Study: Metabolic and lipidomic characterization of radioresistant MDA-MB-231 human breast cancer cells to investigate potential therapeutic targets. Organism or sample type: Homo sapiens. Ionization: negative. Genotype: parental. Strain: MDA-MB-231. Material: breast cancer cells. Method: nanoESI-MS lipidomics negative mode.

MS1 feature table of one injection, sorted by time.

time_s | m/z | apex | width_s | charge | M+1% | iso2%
98 | 835.6 | 5.7e3 | 6 | - | - | -
98 | 612.0 | 4.7e3 | 12 | - | - | -
98 | 511.4 | 4.7e3 | 1 | - | - | -
98 | 886.8 | 3.8e3 | 2 | - | - | -
98 | 551.3 | 3.1e3 | 2 | - | - | -
98 | 590.4 | 3.1e3 | 3 | - | - | -
98 | 773.6 | 2.6e3 | 9 | - | - | -
98 | 750.5 | 2.5e3 | 8 | - | - | -
99 | 774.4 | 3.5e3 | 3 | - | - | -
99 | 716.6 | 2.5e3 | 4 | - | - | -
99 | 1041.2 | 2.3e3 | 2 | - | - | -
99 | 608.3 | 5.6e3 | 5 | - | - | -
99 | 510.2 | 3.5e3 | 11 | - | - | -
99 | 617.0 | 3.4e3 | 6 | - | - | -
99 | 556.1 | 2.6e3 | 6 | - | - | -
99 | 748.6 | 5.6e3 | 4 | - | - | -
99 | 607.1 | 4.7e3 | 7 | - | - | -
99 | 576.1 | 4.6e3 | 3 | - | - | -
99 | 789.8 | 4.5e3 | 2 | - | - | -
99 | 783.6 | 4.0e3 | 1 | - | - | -
99 | 718.6 | 3.8e3 | 3 | 1 | 73 | -
99 | 1040.7 | 3.4e3 | 2 | 1 | 69 | -
99 | 830.9 | 3.3e3 | 2 | - | - | -
99 | 569.1 | 3.0e3 | 6 | 1 | 57 | -
99 | 606.2 | 3.0e3 | 9 | - | - | -
99 | 1063.3 | 3.0e3 | 4 | 1 | 95 | -
99 | 646.1 | 2.6e3 | 2 | - | - | -
99 | 1039.7 | 2.5e3 | 14 | - | - | -
99 | 716.6 | 2.5e3 | 4 | - | - | -
99 | 777.5 | 2.4e3 | 3 | - | - | -
99 | 693.5 | 2.4e3 | 4 | - | - | -
99 | 634.1 | 2.4e3 | 8 | - | - | -
99 | 648.3 | 2.3e3 | 6 | - | - | -
99 | 808.3 | 5.7e3 | 13 | 1 | 68 | -
99 | 760.9 | 4.9e3 | 4 | - | - | -
99 | 558.2 | 4.7e3 | 5 | - | - | -
99 | 808.3 | 4.6e3 | 9 | - | - | -
99 | 568.5 | 4.2e3 | 1 | - | - | -
99 | 579.1 | 3.6e3 | 6 | - | - | -
99 | 593.3 | 3.6e3 | 16 | - | - | -
99 | 618.2 | 3.5e3 | 7 | - | - | -
99 | 833.6 | 3.5e3 | 13 | - | - | -
99 | 809.9 | 3.4e3 | 5 | - | - | -
99 | 889.6 | 3.4e3 | 3 | 1 | 51 | -
99 | 834.5 | 3.3e3 | 7 | - | - | -
99 | 630.9 | 3.1e3 | 7 | - | - | -
99 | 598.2 | 2.9e3 | 6 | - | - | -
99 | 832.7 | 2.8e3 | 9 | - | - | -
99 | 804.5 | 2.7e3 | 4 | - | - | -
99 | 507.1 | 2.7e3 | 10 | - | - | -
99 | 782.6 | 2.7e3 | 2 | - | - | -
99 | 642.1 | 2.5e3 | 10 | - | - | -
99 | 1014.6 | 2.4e3 | 6 | 1 | 69 | -
99 | 1062.5 | 2.3e3 | 12 | - | - | -
99 | 595.2 | 6.2e3 | 9 | - | - | -
99 | 785.3 | 6.2e3 | 3 | - | - | -
99 | 596.3 | 5.3e3 | 4 | - | - | -
99 | 785.1 | 5.2e3 | 3 | - | - | -
99 | 758.5 | 4.9e3 | 12 | - | - | -
99 | 1066.1 | 4.0e3 | 1 | 1 | 76 | -
99 | 810.5 | 3.9e3 | 5 | - | - | -
99 | 580.1 | 3.7e3 | 5 | - | - | -
99 | 783.9 | 3.6e3 | 2 | - | - | -
99 | 809.7 | 3.6e3 | 10 | - | - | -
99 | 883.6 | 3.4e3 | 6 | - | - | -
99 | 1040.7 | 3.3e3 | 10 | 1 | 70 | -
99 | 831.6 | 3.3e3 | 6 | - | - | -
99 | 618.0 | 3.2e3 | 11 | - | - | -
99 | 832.0 | 3.1e3 | 13 | 1 | 70 | -
99 | 615.2 | 3.1e3 | 1 | - | - | -
99 | 791.5 | 3.0e3 | 1 | - | - | -
99 | 600.4 | 2.9e3 | 3 | 1 | 62 | -
99 | 616.6 | 2.9e3 | 4 | - | - | -
99 | 1064.0 | 2.9e3 | 2 | - | - | -
99 | 635.1 | 2.8e3 | 15 | - | - | -
99 | 837.5 | 2.8e3 | 4 | 1 | 83 | -
99 | 1069.7 | 2.6e3 | 2 | - | - | -
99 | 532.8 | 2.6e3 | 2 | - | - | -
99 | 1039.0 | 2.5e3 | 4 | - | - | -
99 | 1087.9 | 2.5e3 | 2 | 1 | 77 | -
99 | 1061.1 | 2.4e3 | 3 | 1 | 83 | -
99 | 757.4 | 2.4e3 | 5 | - | - | -
99 | 791.4 | 2.3e3 | 5 | - | - | -
99 | 616.1 | 6.3e3 | 12 | - | - | -
99 | 609.9 | 6.2e3 | 2 | - | - | -
99 | 568.1 | 5.8e3 | 6 | - | - | -
99 | 612.7 | 4.6e3 | 19 | - | - | -
99 | 1066.8 | 3.4e3 | 3 | - | - | -
99 | 859.7 | 2.8e3 | 2 | - | - | -
99 | 844.5 | 2.8e3 | 7 | 1 | 48 | -
99 | 913.6 | 2.7e3 | 6 | 1 | 61 | -
99 | 783.0 | 2.4e3 | 5 | - | - | -
99 | 578.1 | 5.0e3 | 7 | - | - | -
99 | 644.1 | 2.4e3 | 11 | - | - | -
99 | 599.5 | 2.3e3 | 3 | - | - | -
100 | 886.6 | 6.0e3 | 5 | - | - | -
100 | 864.6 | 3.8e3 | 2 | 1 | 41 | -
100 | 775.6 | 3.5e3 | 7 | - | - | -
100 | 833.9 | 2.9e3 | 10 | - | - | -
100 | 1038.5 | 2.7e3 | 12 | - | - | -
100 | 1065.8 | 2.3e3 | 3 | - | - | -
100 | 721.6 | 2.3e3 | 4 | - | - | -
100 | 539.3 | 6.2e3 | 3 | - | - | -
100 | 567.1 | 4.9e3 | 7 | - | - | -
100 | 818.4 | 3.4e3 | 3 | 1 | 79 | -
100 | 816.5 | 2.6e3 | 6 | - | - | -
100 | 722.5 | 2.6e3 | 6 | - | - | -
100 | 590.2 | 4.2e3 | 6 | - | - | -
100 | 593.2 | 3.5e3 | 10 | - | - | -
100 | 622.0 | 2.4e3 | 11 | - | - | -
100 | 609.8 | 4.6e3 | 3 | - | - | -
100 | 534.1 | 4.2e3 | 3 | - | - | -
100 | 615.1 | 2.5e3 | 9 | - | - | -
100 | 560.3 | 4.9e3 | 5 | - | - | -
100 | 510.9 | 4.8e3 | 3 | - | - | -
100 | 591.2 | 3.7e3 | 11 | - | - | -
100 | 783.8 | 3.3e3 | 4 | - | - | -
100 | 859.4 | 2.4e3 | 5 | 1 | 51 | -
100 | 787.2 | 6.4e3 | 3 | - | - | -
100 | 582.3 | 4.7e3 | 2 | - | - | -
100 | 861.6 | 3.9e3 | 5 | - | - | -
100 | 861.6 | 3.7e3 | 5 | - | - | -
100 | 551.4 | 3.2e3 | 2 | - | - | -
100 | 889.6 | 3.0e3 | 6 | - | - | -
100 | 1012.5 | 2.4e3 | 11 | 1 | 70 | -
101 | 747.7 | 6.3e3 | 1 | 1 | 77 | -
101 | 812.4 | 2.7e3 | 6 | - | - | -
101 | 533.1 | 3.3e3 | 8 | - | - | -
101 | 750.6 | 3.0e3 | 2 | 1 | 50 | -
101 | 512.0 | 3.0e3 | 7 | - | - | -
101 | 589.5 | 2.8e3 | 1 | - | - | -
101 | 1014.4 | 2.3e3 | 4 | - | - | -
101 | 561.7 | 6.1e3 | 3 | - | - | -
101 | 580.2 | 3.7e3 | 10 | - | - | -
101 | 632.8 | 3.6e3 | 6 | - | - | -
101 | 884.8 | 3.2e3 | 3 | - | - | -
101 | 560.2 | 3.8e3 | 2 | - | - | -
101 | 758.4 | 3.4e3 | 3 | - | - | -
101 | 806.4 | 3.3e3 | 4 | - | - | -
101 | 510.5 | 3.1e3 | 3 | - | - | -
101 | 812.5 | 2.7e3 | 8 | - | - | -
101 | 576.9 | 2.6e3 | 5 | - | - | -
101 | 834.9 | 2.5e3 | 1 | - | - | -
101 | 846.4 | 2.3e3 | 2 | - | - | -
101 | 568.3 | 5.8e3 | 4 | - | - | -
101 | 552.1 | 3.3e3 | 8 | - | - | -
101 | 616.8 | 3.2e3 | 4 | - | - | -
101 | 845.5 | 2.3e3 | 3 | - | - | -
101 | 613.3 | 3.8e3 | 8 | - | - | -
101 | 549.1 | 3.3e3 | 8 | - | - | -
101 | 630.6 | 2.6e3 | 7 | - | - | -
101 | 631.3 | 2.5e3 | 3 | - | - | -
101 | 630.2 | 2.5e3 | 9 | - | - | -
101 | 783.5 | 2.5e3 | 3 | - | - | -
101 | 791.5 | 3.1e3 | 2 | - | - | -
101 | 510.0 | 3.0e3 | 2 | - | - | -
101 | 607.6 | 2.9e3 | 1 | - | - | -
101 | 512.3 | 2.6e3 | 5 | - | - | -
101 | 597.2 | 3.7e3 | 12 | - | - | -
101 | 746.6 | 2.4e3 | 10 | - | - | -
102 | 532.8 | 2.5e3 | 2 | - | - | -
102 | 809.9 | 2.5e3 | 2 | - | - | -
102 | 509.3 | 5.5e3 | 2 | - | - | -
102 | 776.6 | 3.3e3 | 3 | - | - | -
102 | 834.6 | 3.2e3 | 10 | - | - | -
102 | 773.7 | 2.4e3 | 6 | - | - | -
102 | 594.6 | 5.8e3 | 2 | - | - | -
102 | 538.5 | 4.4e3 | 4 | - | - | -
102 | 888.6 | 4.3e3 | 4 | 1 | 86 | -
102 | 534.1 | 3.9e3 | 4 | - | - | -
102 | 576.3 | 3.6e3 | 4 | - | - | -
102 | 507.1 | 3.3e3 | 6 | - | - | -
102 | 818.4 | 5.2e3 | 8 | - | - | -
102 | 761.4 | 5.0e3 | 9 | - | - | -
102 | 567.0 | 4.3e3 | 6 | - | - | -
102 | 567.4 | 3.9e3 | 2 | - | - | -
102 | 764.6 | 2.5e3 | 7 | - | - | -
102 | 637.0 | 2.4e3 | 3 | - | - | -
102 | 807.9 | 4.6e3 | 1 | - | - | -
102 | 864.6 | 3.8e3 | 3 | 1 | 47 | -
102 | 592.9 | 2.7e3 | 6 | - | - | -
102 | 816.5 | 2.5e3 | 7 | - | - | -
102 | 872.6 | 2.5e3 | 3 | - | - | -
102 | 538.2 | 5.8e3 | 11 | - | - | -
102 | 510.9 | 5.7e3 | 2 | - | - | -
102 | 589.1 | 4.1e3 | 5 | - | - | -
102 | 540.1 | 3.7e3 | 7 | - | - | -
102 | 600.0 | 3.1e3 | 14 | 1 | 54 | -
102 | 862.7 | 3.1e3 | 7 | - | - | -
102 | 745.7 | 2.9e3 | 5 | - | - | -
102 | 838.5 | 2.7e3 | 6 | - | - | -
102 | 589.8 | 3.7e3 | 2 | - | - | -
102 | 575.9 | 3.2e3 | 5 | - | - | -
102 | 600.3 | 2.7e3 | 1 | 1 | 63 | -
102 | 1069.9 | 2.4e3 | 3 | - | - | -
102 | 634.2 | 2.5e3 | 8 | - | - | -
102 | 777.6 | 2.4e3 | 11 | - | - | -
103 | 607.0 | 4.1e3 | 10 | - | - | -
103 | 819.5 | 3.4e3 | 4 | - | - | -
103 | 549.1 | 3.2e3 | 6 | - | - | -
